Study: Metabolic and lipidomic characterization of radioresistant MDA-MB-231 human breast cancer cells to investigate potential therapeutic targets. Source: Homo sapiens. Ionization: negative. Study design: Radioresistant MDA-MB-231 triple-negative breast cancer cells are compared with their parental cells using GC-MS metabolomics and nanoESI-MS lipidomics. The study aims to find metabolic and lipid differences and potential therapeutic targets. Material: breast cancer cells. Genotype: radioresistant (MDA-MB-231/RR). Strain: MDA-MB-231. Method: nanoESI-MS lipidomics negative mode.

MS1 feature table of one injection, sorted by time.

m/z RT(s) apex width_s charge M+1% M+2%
608.8 67 7.2e3 10 - - -
759.6 67 6.2e3 2 - - -
790.4 67 5.6e3 6 - - -
774.4 67 4.4e3 6 - - -
831.6 67 4.3e3 21 - - -
1068.6 67 4.3e3 27 - - -
1086.1 67 3.3e3 8 1 79 -
888.6 67 3.5e3 9 - - -
846.4 67 3.4e3 3 - - -
658.2 67 3.2e3 2 - - -
1086.5 67 3.2e3 2 1 82 -
561.0 68 6.9e3 7 - - -
550.1 68 5.7e3 10 - - -
775.6 68 4.7e3 3 - - -
836.5 68 4.2e3 10 - - -
642.2 68 3.9e3 4 - - -
749.5 68 3.7e3 5 - - -
762.8 68 3.4e3 3 - - -
553.3 68 3.3e3 2 - - -
1065.1 68 3.2e3 3 - - -
1043.7 68 3.1e3 3 - - -
567.9 68 5.9e3 2 - - -
784.9 68 5.8e3 7 - - -
597.3 68 5.2e3 10 - - -
595.6 68 4.6e3 1 - - -
834.5 68 4.3e3 12 - - -
816.4 68 4.0e3 4 - - -
836.7 68 3.6e3 4 - - -
1030.5 68 3.5e3 10 1 59 -
624.1 68 3.8e3 9 - - -
1088.4 68 3.4e3 17 - - -
595.8 68 5.4e3 3 - - -
1040.6 68 4.5e3 8 - - -
805.6 68 4.3e3 7 - - -
1060.4 68 3.3e3 10 1 85 -
1080.9 68 3.2e3 2 - - -
749.8 68 3.1e3 2 - - -
789.1 68 6.6e3 1 - - -
590.1 68 6.3e3 6 - - -
606.8 68 6.0e3 8 - - -
759.3 68 5.5e3 5 - - -
833.8 68 4.4e3 17 - - -
558.4 68 4.4e3 1 - - -
762.3 68 4.1e3 7 - - -
807.0 68 7.1e3 5 - - -
559.1 68 5.8e3 2 - - -
747.2 68 4.8e3 1 - - -
579.9 68 4.6e3 3 - - -
1029.2 68 3.4e3 5 - - -
591.6 68 3.1e3 1 - - -
578.4 68 6.2e3 2 - - -
809.3 68 5.9e3 5 - - -
719.6 68 5.6e3 3 - - -
557.1 68 5.0e3 5 - - -
1066.6 68 4.7e3 3 - - -
886.3 68 4.0e3 1 - - -
864.6 68 3.8e3 3 - - -
818.1 68 3.8e3 2 - - -
553.1 68 3.5e3 7 - - -
540.2 68 3.4e3 4 - - -
812.3 68 3.2e3 4 1 49 -
832.7 68 3.2e3 11 - - -
560.7 69 6.6e3 2 - - -
613.7 69 4.3e3 10 - - -
832.2 69 3.5e3 19 - - -
599.6 69 3.5e3 2 - - -
607.0 69 6.0e3 6 - - -
600.4 69 3.7e3 1 1 58 -
577.0 69 3.6e3 10 - - -
844.5 69 3.6e3 10 1 73 -
744.6 69 3.4e3 13 - - -
1040.9 69 3.4e3 5 - - -
886.6 69 6.3e3 7 - - -
721.6 69 3.9e3 7 - - -
1062.5 69 3.8e3 4 - - -
1089.6 69 3.6e3 1 1 64 -
583.2 69 7.3e3 5 - - -
834.5 69 4.7e3 6 - - -
549.3 69 3.3e3 6 - - -
808.5 69 7.4e3 6 - - -
759.5 69 6.6e3 3 - - -
863.5 69 5.0e3 3 1 61 -
784.9 69 4.7e3 1 - - -
1037.9 69 3.2e3 5 1 75 -
819.1 69 3.2e3 4 - - -
592.1 69 6.1e3 4 - - -
640.1 69 5.0e3 8 - - -
757.8 69 4.4e3 2 - - -
766.5 69 4.2e3 5 - - -
618.2 69 4.2e3 9 - - -
629.9 69 3.9e3 5 - - -
861.6 69 3.7e3 4 - - -
1060.4 69 3.6e3 12 - - -
601.2 69 3.3e3 6 - - -
539.0 69 5.6e3 4 - - -
1068.0 69 4.2e3 17 - - -
600.7 69 3.4e3 7 - - -
778.4 69 3.1e3 5 - - -
630.9 69 5.1e3 6 - - -
783.8 69 4.9e3 7 - - -
560.0 69 4.5e3 2 - - -
759.1 69 4.4e3 5 - - -
776.7 69 3.8e3 2 - - -
626.2 70 4.2e3 10 1 61 -
631.1 70 3.9e3 8 - - -
644.1 70 3.9e3 3 - - -
718.6 70 6.7e3 2 - - -
589.0 70 4.2e3 4 - - -
1067.7 70 4.1e3 5 - - -
1070.7 70 3.2e3 4 - - -
590.2 70 5.9e3 3 1 58 -
597.3 70 5.6e3 10 - - -
835.5 70 5.3e3 8 - - -
742.7 70 3.8e3 1 - - -
568.1 70 6.8e3 7 - - -
600.1 70 4.8e3 5 - - -
625.9 70 3.5e3 2 - - -
1087.0 70 3.3e3 9 1 97 -
640.8 70 3.2e3 2 - - -
744.7 70 3.2e3 5 - - -
595.1 70 6.4e3 13 - - -
567.1 70 5.8e3 13 - - -
606.6 70 5.3e3 1 - - -
1069.7 70 3.3e3 6 - - -
836.9 70 3.2e3 3 - - -
1089.3 70 3.1e3 5 1 80 -
792.4 70 4.2e3 10 - - -
746.5 70 3.9e3 6 - - -
1070.1 70 3.1e3 9 - - -
748.7 70 5.9e3 1 1 76 -
598.1 70 4.3e3 4 - - -
1040.3 70 3.7e3 5 - - -
1043.6 70 3.6e3 6 1 68 -
1062.4 70 3.3e3 2 - - -
804.6 70 3.1e3 7 - - -
592.1 70 6.4e3 4 - - -
805.8 70 4.3e3 14 - - -
540.2 70 4.1e3 4 - - -
589.7 70 4.0e3 4 - - -
591.3 70 3.9e3 9 - - -
722.5 70 3.6e3 2 - - -
791.5 70 3.5e3 2 - - -
625.8 70 3.1e3 3 - - -
536.2 71 7.2e3 8 - - -
559.2 71 6.7e3 3 - - -
863.6 71 5.3e3 4 1 66 -
819.4 71 5.1e3 5 - - -
835.2 71 4.3e3 4 - - -
833.6 71 4.0e3 5 - - -
751.6 71 3.4e3 4 - - -
642.5 71 3.3e3 4 - - -
783.5 71 3.2e3 3 - - -
539.3 71 5.3e3 1 - - -
887.7 71 5.0e3 2 - - -
511.2 71 4.1e3 7 - - -
634.2 71 3.9e3 10 - - -
577.2 71 3.5e3 3 - - -
596.4 71 6.7e3 2 - - -
633.0 71 5.5e3 9 - - -
640.0 71 4.5e3 7 - - -
1064.4 71 3.4e3 3 - - -
1069.3 71 3.1e3 6 - - -
538.0 71 5.9e3 4 - - -
637.0 71 3.5e3 14 - - -
693.5 71 3.2e3 6 - - -
612.2 71 6.8e3 4 - - -
613.1 71 6.4e3 4 - - -
509.1 71 4.2e3 7 - - -
809.9 71 4.0e3 11 - - -
551.1 71 3.8e3 2 - - -
581.3 71 3.7e3 4 - - -
575.6 71 3.2e3 1 - - -
722.7 71 3.1e3 1 - - -
758.2 71 5.2e3 7 - - -
818.6 71 5.2e3 2 - - -
615.5 71 4.5e3 1 - - -
599.2 71 3.6e3 5 - - -
761.7 71 3.5e3 1 - - -
720.5 71 3.1e3 7 - - -
607.7 71 6.6e3 6 - - -
784.9 71 5.2e3 3 - - -
1068.7 71 3.4e3 17 - - -
598.9 71 3.2e3 6 - - -
589.9 72 4.8e3 3 - - -
792.4 72 3.9e3 7 - - -
609.1 72 7.2e3 10 - - -
818.4 72 6.7e3 5 - - -
565.8 72 6.6e3 2 - - -
576.0 72 6.0e3 6 - - -
790.5 72 5.6e3 7 - - -
721.5 72 3.7e3 7 - - -
759.4 72 6.0e3 13 - - -
614.1 72 6.0e3 12 - - -
611.7 72 5.1e3 1 - - -
844.3 72 4.7e3 2 - - -
1062.9 72 3.6e3 7 - - -
628.1 72 3.4e3 10 - - -
567.4 72 5.2e3 6 - - -
593.4 72 4.6e3 3 - - -
600.0 72 4.5e3 7 - - -
